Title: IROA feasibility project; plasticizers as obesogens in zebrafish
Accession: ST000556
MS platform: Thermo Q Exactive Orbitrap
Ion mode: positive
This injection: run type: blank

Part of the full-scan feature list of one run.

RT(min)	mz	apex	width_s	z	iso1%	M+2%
10.13	103.532	3.0e4	15	-	-	-
10.13	146.499	2.0e4	3	-	-	-
10.13	241.105	1.6e4	3	-	-	-
10.14	99.014	7.5e4	3	-	-	-
10.14	183.101	2.0e4	9	-	-	-
10.14	183.138	1.8e4	8	-	-	-
10.14	225.112	6.3e4	2	-	-	-
10.14	101.927	1.7e4	3	-	-	-
10.15	83.037	5.1e4	5	-	-	-
10.16	83.517	8.0e4	6	-	-	-
10.16	181.086	3.0e4	3	-	-	-
10.16	105.033	2.2e4	3	-	-	-
10.16	90.504	8.4e4	24	-	-	-
10.16	171.138	3.7e4	4	-	-	-
10.16	153.127	1.8e4	4	-	-	-
10.17	193.120	2.2e4	4	-	-	-
10.18	193.973	5.3e4	250	-	-	-
10.19	73.532	7.6e4	4	-	-	-
10.19	115.111	2.9e4	3	-	-	-
10.19	311.145	1.9e4	2	-	-	-
10.20	173.153	1.7e4	2	-	-	-
10.21	109.042	6.1e4	172	-	-	-
10.21	186.128	1.7e4	5	-	-	-
10.21	77.998	3.5e4	2	-	-	-
10.22	361.190	3.5e4	2	-	-	-
10.22	141.127	3.1e4	6	-	-	-
10.22	129.052	1.7e4	4	-	-	-
10.23	156.984	2.7e4	163	-	-	-
10.24	155.106	7.4e4	4	1	12	-
10.24	83.536	6.7e4	72	-	-	-
10.24	91.528	2.8e4	38	-	-	-
10.24	167.575	2.0e4	3	-	-	-
10.24	229.050	2.2e4	7	-	-	-
10.24	98.008	2.1e4	5	-	-	-
10.25	214.619	3.0e4	2	-	-	-
10.25	88.525	1.8e4	4	-	-	-
10.25	137.096	1.8e4	4	-	-	-
10.25	83.517	7.3e4	2	-	-	-
10.25	349.257	5.0e4	2	1	28	-
10.26	83.037	6.3e4	2	-	-	-
10.26	147.062	2.7e4	3	-	-	-
10.26	102.509	4.0e4	19	-	-	-
10.27	173.117	4.1e4	4	-	-	-
10.27	129.091	1.9e4	11	-	-	-
10.27	83.517	6.9e4	1	-	-	-
10.29	90.550	6.4e4	5	-	-	-
10.29	123.045	2.2e4	4	-	-	-
10.29	70.514	4.1e4	15	-	-	-
10.29	183.101	2.6e4	3	-	-	-
10.30	102.008	9.7e4	3	-	-	-
10.30	181.086	2.9e4	3	-	-	-
10.30	99.506	2.1e4	8	-	-	-
10.30	83.517	8.3e4	3	-	-	-
10.30	82.519	3.2e4	9	-	-	-
10.30	175.090	1.8e4	3	-	-	-
10.31	167.106	2.3e4	5	-	-	-
10.31	90.548	8.5e4	18	-	-	-
10.31	77.999	3.7e4	11	-	-	-
10.31	173.916	1.7e4	7	-	-	-
10.32	126.005	2.3e4	72	-	-	-
10.32	85.051	1.7e4	4	-	-	-
10.32	99.557	2.3e4	17	-	-	-
10.33	113.096	1.6e4	4	-	-	-
10.34	119.086	7.3e4	6	1	13	-
10.34	73.532	7.1e4	7	-	-	-
10.34	165.091	4.9e4	5	-	-	-
10.34	147.080	4.5e4	4	-	-	-
10.34	152.054	1.8e4	3	-	-	-
10.34	163.562	1.9e4	4	-	-	-
10.35	171.116	2.8e4	2	-	-	-
10.35	143.049	1.9e4	4	-	-	-
10.35	83.517	7.7e4	1	-	-	-
10.35	237.147	4.2e4	3	-	-	-
10.35	193.120	1.7e4	3	-	-	-
10.35	501.383	2.4e4	5	-	-	-
10.35	228.159	1.6e4	2	-	-	-
10.36	118.047	2.1e4	3	-	-	-
10.36	277.141	1.6e4	3	-	-	-
10.36	483.351	4.0e4	5	1	31	-
10.36	505.335	3.5e4	5	1	28	-
10.36	311.146	2.8e4	3	-	-	-
10.36	618.439	2.1e4	5	-	-	-
10.36	113.059	1.7e4	6	-	-	-
10.37	500.379	9.8e4	5	-	-	-
10.37	227.128	4.9e4	2	-	-	-
10.37	81.501	2.1e4	12	-	-	-
10.37	141.127	2.1e4	6	-	-	-
10.37	204.101	1.8e4	3	-	-	-
10.37	233.114	1.8e4	3	-	-	-
10.37	249.109	1.7e4	2	-	-	-
10.37	102.062	8.4e4	2	-	-	-
10.37	171.138	3.8e4	5	-	-	-
10.37	211.133	2.8e4	4	-	-	-
10.37	88.509	1.7e4	3	-	-	-
10.38	213.147	2.5e4	3	-	-	-
10.38	251.162	2.0e4	6	-	-	-
10.38	132.475	1.8e4	7	-	-	-
10.38	109.022	9.4e4	39	-	-	-
10.38	81.014	2.4e4	2	-	-	-
10.38	157.084	1.6e4	2	-	-	-
10.39	83.517	6.9e4	2	-	-	-
10.39	100.534	1.9e4	3	-	-	-
10.40	427.264	9.8e4	2	1	22	-
10.40	242.632	3.2e4	2	-	-	-
10.40	91.505	2.7e4	8	-	-	-
10.40	387.274	8.4e4	2	1	21	-
10.41	313.198	1.1e5	5	1	19	-
10.42	83.517	7.0e4	2	-	-	-
10.42	308.243	8.5e4	4	1	15	-
10.42	195.101	2.2e4	3	-	-	-
10.42	99.506	1.7e4	2	-	-	-
10.45	83.517	7.2e4	2	-	-	-
10.45	146.499	2.0e4	1	-	-	-
10.45	88.521	1.7e4	17	-	-	-
10.45	99.014	6.0e4	4	-	-	-
10.46	217.143	9.6e4	2	1	14	-
10.46	199.133	5.7e4	2	-	-	-
10.46	169.075	5.6e4	2	-	-	-
10.46	153.127	2.2e4	2	-	-	-
10.46	215.127	1.9e4	4	-	-	-
10.47	181.122	4.6e4	3	1	15	-
10.47	169.159	1.8e4	4	-	-	-
10.47	123.080	8.9e4	3	-	-	-
10.47	299.109	4.3e4	2	-	-	-
10.47	179.106	2.2e4	3	-	-	-
10.48	237.109	5.1e4	3	-	-	-
10.48	277.128	2.2e4	2	-	-	-
10.48	102.006	9.9e4	9	-	-	-
10.48	144.138	2.9e4	3	-	-	-
10.48	73.532	6.8e4	4	-	-	-
10.49	242.632	6.8e4	2	2	30	-
10.49	222.119	5.7e4	3	2	32	-
10.49	387.274	1.0e5	5	-	-	-
10.49	83.517	7.4e4	2	-	-	-
10.49	544.346	4.8e4	2	1	30	-
10.49	422.311	4.2e4	2	1	26	-
10.49	369.263	3.2e4	2	-	-	-
10.49	229.143	2.6e4	3	-	-	-
10.49	443.238	2.4e4	2	-	-	-
10.50	151.005	2.1e4	3	-	-	-
10.51	147.062	5.5e4	3	-	-	-
10.51	167.576	2.3e4	3	-	-	-
10.51	92.024	2.3e4	12	-	-	-
10.51	137.096	1.6e4	5	-	-	-
10.52	173.117	4.3e4	3	-	-	-
10.52	102.009	4.7e4	1	-	-	-
10.52	229.082	2.8e4	2	-	-	-
10.52	185.153	2.3e4	2	-	-	-
10.52	139.075	2.2e4	6	-	-	-
10.52	116.015	1.9e4	1	-	-	-
10.52	105.021	1.6e4	3	-	-	-
10.53	251.064	3.1e4	2	-	-	-
10.53	388.277	2.5e4	2	-	-	-
10.54	183.101	2.2e4	4	-	-	-
10.54	129.091	1.7e4	16	-	-	-
10.54	83.517	7.8e4	1	-	-	-
10.54	90.504	7.2e4	5	-	-	-
10.54	102.063	6.4e4	1	-	-	-
10.54	89.008	1.7e4	7	-	-	-
10.55	90.507	6.7e4	6	-	-	-
10.55	311.146	4.2e4	3	-	-	-
10.55	237.147	2.4e4	5	-	-	-
10.55	91.505	3.5e4	24	-	-	-
10.55	220.935	3.1e4	185	-	-	-
10.55	81.501	1.8e4	3	-	-	-
10.56	119.086	6.6e4	5	-	-	-
10.56	136.021	3.1e4	10	-	-	-
10.57	73.532	6.8e4	2	-	-	-
10.57	70.514	3.6e4	17	-	-	-
10.57	90.548	7.8e4	8	-	-	-
10.58	178.614	2.4e4	26	-	-	-
10.58	121.065	4.7e4	14	-	-	-
10.59	266.172	8.7e4	2	1	13	-
10.59	182.599	1.9e4	1	-	-	-
10.59	81.541	1.6e4	3	-	-	-
10.60	102.007	9.1e4	4	-	-	-
10.60	222.119	7.3e4	2	2	24	-
10.60	242.632	5.2e4	2	2	28	-
10.60	422.311	5.1e4	2	1	31	-
10.60	106.539	2.2e4	8	-	-	-
10.60	81.502	2.0e4	3	-	-	-
10.61	405.284	1.1e5	2	1	26	-
10.61	195.137	3.4e4	5	-	-	-
10.61	443.240	2.2e4	2	-	-	-
10.61	99.506	1.9e4	4	-	-	-
10.61	369.263	1.7e4	2	-	-	-
10.61	544.346	2.7e4	2	-	-	-
10.62	83.517	7.7e4	5	-	-	-
10.62	90.549	7.4e4	6	-	-	-
10.62	99.557	2.1e4	26	-	-	-
10.62	235.130	5.7e4	4	-	-	-
10.62	230.174	4.8e4	4	-	-	-
10.62	85.076	2.3e4	1	-	-	-
10.62	173.153	1.7e4	11	-	-	-
10.63	73.532	6.7e4	4	-	-	-
10.63	213.148	4.9e4	4	-	-	-
10.63	137.132	2.7e4	17	-	-	-
10.63	103.507	2.3e4	2	-	-	-
10.63	79.520	2.0e4	3	-	-	-
10.63	139.111	5.3e4	7	-	-	-
